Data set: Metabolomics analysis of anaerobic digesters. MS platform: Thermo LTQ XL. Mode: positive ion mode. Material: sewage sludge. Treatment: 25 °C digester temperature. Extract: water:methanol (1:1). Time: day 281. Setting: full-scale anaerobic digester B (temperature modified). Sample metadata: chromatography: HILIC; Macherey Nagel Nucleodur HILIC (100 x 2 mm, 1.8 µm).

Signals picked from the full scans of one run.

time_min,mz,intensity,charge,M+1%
16.39,261.130,1.0e4,-,-
16.39,181.980,9.9e3,-,-
16.41,195.122,1.0e4,-,-
16.42,200.028,2.3e4,-,-
16.42,96.921,1.5e4,-,-
16.44,286.119,2.1e4,-,-
16.44,200.014,1.1e4,-,-
16.45,155.154,1.1e4,-,-
16.47,198.950,1.8e4,-,-
16.47,164.119,1.8e4,-,-
16.47,200.032,1.3e4,-,-
16.47,307.488,1.2e4,-,-
16.47,257.967,1.0e4,-,-
16.47,496.956,9.4e3,-,-
16.47,109.076,9.4e3,-,-
16.47,197.960,9.1e3,-,-
16.47,114.892,9.0e3,-,-
16.48,159.999,1.1e4,-,-
16.48,164.100,1.0e4,-,-
16.48,612.358,1.0e4,-,-
16.50,139.991,1.3e4,-,-
16.50,256.947,1.2e4,-,-
16.50,82.026,1.2e4,-,-
16.50,411.321,1.0e4,-,-
16.50,164.080,9.7e3,-,-
16.50,242.087,9.1e3,-,-
16.51,164.106,4.5e4,-,-
16.51,200.027,3.7e4,-,-
16.51,200.019,2.9e4,-,-
16.51,200.017,2.1e4,-,-
16.51,158.985,1.6e4,-,-
16.51,164.140,1.1e4,-,-
16.51,358.367,8.9e3,-,-
16.53,114.091,1.8e4,-,-
16.54,164.107,4.7e4,-,-
16.54,217.104,1.0e4,-,-
16.56,124.095,2.0e4,-,-
16.56,98.975,1.7e4,-,-
16.56,150.094,1.0e4,-,-
16.56,286.106,9.9e3,-,-
16.59,256.951,1.5e4,-,-
16.59,551.353,1.2e4,-,-
16.62,117.113,2.0e4,-,-
16.62,158.986,1.6e4,-,-
16.62,60.045,1.1e4,-,-
16.62,180.987,1.0e4,-,-
16.62,201.020,9.6e3,-,-
16.62,232.929,8.9e3,-,-
16.63,282.013,1.2e4,-,-
16.64,87.091,7.7e4,-,-
16.64,105.042,1.8e4,-,-
16.64,256.939,1.3e4,-,-
16.64,69.044,9.7e3,-,-
16.66,287.116,6.7e4,-,-
16.66,104.107,1.7e4,-,-
16.66,206.992,1.4e4,-,-
16.67,479.279,1.5e4,-,-
16.67,200.015,9.9e3,-,-
16.69,98.975,2.7e4,-,-
16.70,164.113,4.9e4,-,-
16.70,204.995,2.3e4,-,-
16.70,546.399,2.0e4,-,-
16.70,480.279,1.2e4,-,-
16.72,286.119,1.6e4,-,-
16.72,298.994,1.4e4,-,-
16.72,81.520,1.3e4,-,-
16.72,223.006,1.1e4,-,-
16.72,191.022,1.1e4,-,-
16.72,218.943,1.1e4,-,-
16.72,150.094,1.0e4,-,-
16.73,164.106,4.1e4,-,-
16.73,370.295,1.5e4,-,-
16.75,88.075,7.5e4,-,-
16.76,158.012,1.7e5,-,-
16.76,164.107,5.3e4,-,-
16.76,200.019,2.3e4,-,-
16.78,325.073,1.6e4,-,-
16.78,326.067,1.5e4,-,-
16.78,194.631,1.0e4,-,-
16.79,287.116,6.9e4,-,-
16.79,256.951,1.3e4,-,-
16.79,81.044,1.1e4,-,-
16.79,217.104,1.1e4,-,-
16.79,143.994,1.0e4,-,-
16.79,109.075,9.4e3,-,-
16.79,177.006,9.3e3,-,-
16.81,181.028,4.7e5,-,-
16.84,151.096,1.7e4,-,-
16.84,166.113,1.5e4,-,-
16.85,112.895,3.0e4,-,-
16.85,146.980,1.6e4,-,-
16.85,164.102,1.6e4,-,-
16.90,105.042,2.4e4,-,-
16.90,114.892,1.1e4,-,-
16.90,82.026,1.0e4,-,-
16.91,98.975,1.6e4,-,-
16.91,163.132,1.3e4,-,-
16.91,167.964,1.3e4,-,-
16.91,436.945,1.1e4,-,-
16.91,59.062,1.0e4,-,-
16.93,256.939,1.2e4,-,-
16.94,197.955,1.2e4,-,-
16.94,124.087,1.2e4,-,-
16.94,193.143,1.1e4,-,-
16.94,274.274,1.1e4,-,-
16.96,268.097,1.9e4,-,-
16.97,77.071,2.4e4,-,-
16.97,261.130,1.1e4,-,-
16.97,503.376,1.0e4,-,-
16.97,83.060,1.0e4,-,-
16.97,480.279,9.5e3,-,-
16.99,165.050,1.7e4,-,-
16.99,326.067,1.1e4,-,-
16.99,200.013,1.0e4,-,-
16.99,166.113,9.2e3,-,-
17.00,200.027,3.0e4,-,-
17.00,118.086,2.8e4,-,-
17.00,286.120,1.1e4,-,-
17.02,130.158,7.7e4,-,-
17.02,165.965,1.8e4,-,-
17.02,288.117,1.0e4,-,-
17.03,158.996,2.7e5,-,-
17.03,358.368,1.1e4,-,-
17.03,207.159,9.2e3,-,-
17.05,158.012,1.5e5,-,-
17.05,59.059,2.9e4,-,-
17.05,200.018,2.2e4,-,-
17.05,146.093,1.4e4,-,-
17.06,568.330,1.1e4,-,-
17.06,98.000,9.4e3,-,-
17.07,144.982,3.1e4,-,-
17.07,213.934,1.6e4,-,-
17.07,80.993,1.0e4,-,-
17.07,139.990,9.7e3,-,-
17.10,165.109,1.7e5,-,-
17.10,65.019,1.2e4,-,-
17.10,218.996,1.1e4,-,-
17.10,358.012,1.0e4,-,-
17.10,191.022,9.9e3,-,-
17.10,208.990,9.8e3,-,-
17.10,212.086,9.0e3,-,-
17.12,158.985,2.0e4,-,-
17.12,96.921,1.9e4,-,-
17.12,72.879,9.7e3,-,-
17.13,474.974,1.6e4,-,-
17.13,277.478,1.3e4,-,-
17.13,164.079,1.1e4,-,-
17.15,242.284,6.0e4,-,-
17.15,117.113,2.1e4,-,-
17.15,153.090,2.1e4,-,-
17.15,306.263,1.2e4,-,-
17.15,551.354,1.1e4,-,-
17.18,74.096,1.3e5,1,4
17.18,164.106,3.5e4,-,-
17.19,325.073,1.7e4,-,-
17.19,199.180,9.8e3,-,-
17.21,96.922,1.3e4,-,-
17.21,298.994,1.3e4,-,-
17.21,164.140,1.1e4,-,-
17.21,114.893,9.0e3,-,-
17.22,158.996,3.0e5,1,3
17.22,98.975,2.5e4,-,-
17.22,309.099,1.1e4,-,-
17.24,101.071,5.5e4,-,-
17.24,420.279,9.8e3,-,-
17.25,164.119,1.2e4,-,-
17.27,83.060,9.6e3,-,-
17.28,164.107,5.8e4,-,-
17.28,273.167,1.1e4,-,-
17.28,508.332,1.1e4,-,-
17.28,268.103,9.3e3,-,-
17.28,358.012,9.0e3,-,-
17.30,267.172,9.0e3,-,-
17.31,114.091,1.1e4,-,-
17.31,202.019,9.8e3,-,-
17.33,124.086,1.0e4,-,-
17.33,277.104,1.0e4,-,-
17.34,120.966,9.0e4,-,-
17.34,112.895,2.3e4,-,-
17.34,138.938,1.7e4,-,-
17.34,325.072,1.3e4,-,-
17.34,166.113,1.2e4,-,-
17.34,82.970,1.2e4,-,-
17.34,185.021,1.0e4,-,-
17.36,326.066,1.5e4,-,-
17.36,65.019,1.0e4,-,-
17.36,503.376,1.0e4,-,-
17.37,206.991,1.7e4,-,-
17.37,317.989,1.2e4,-,-
17.40,158.986,1.7e4,-,-
17.40,139.990,1.1e4,-,-
17.42,153.090,1.4e4,-,-
17.42,391.284,1.2e4,-,-
17.42,328.321,9.2e3,-,-
17.42,411.321,8.9e3,-,-
17.43,112.896,2.9e4,-,-
17.43,590.426,1.6e4,-,-
17.43,200.042,1.3e4,-,-
17.43,568.331,1.2e4,-,-
17.43,551.354,1.1e4,-,-
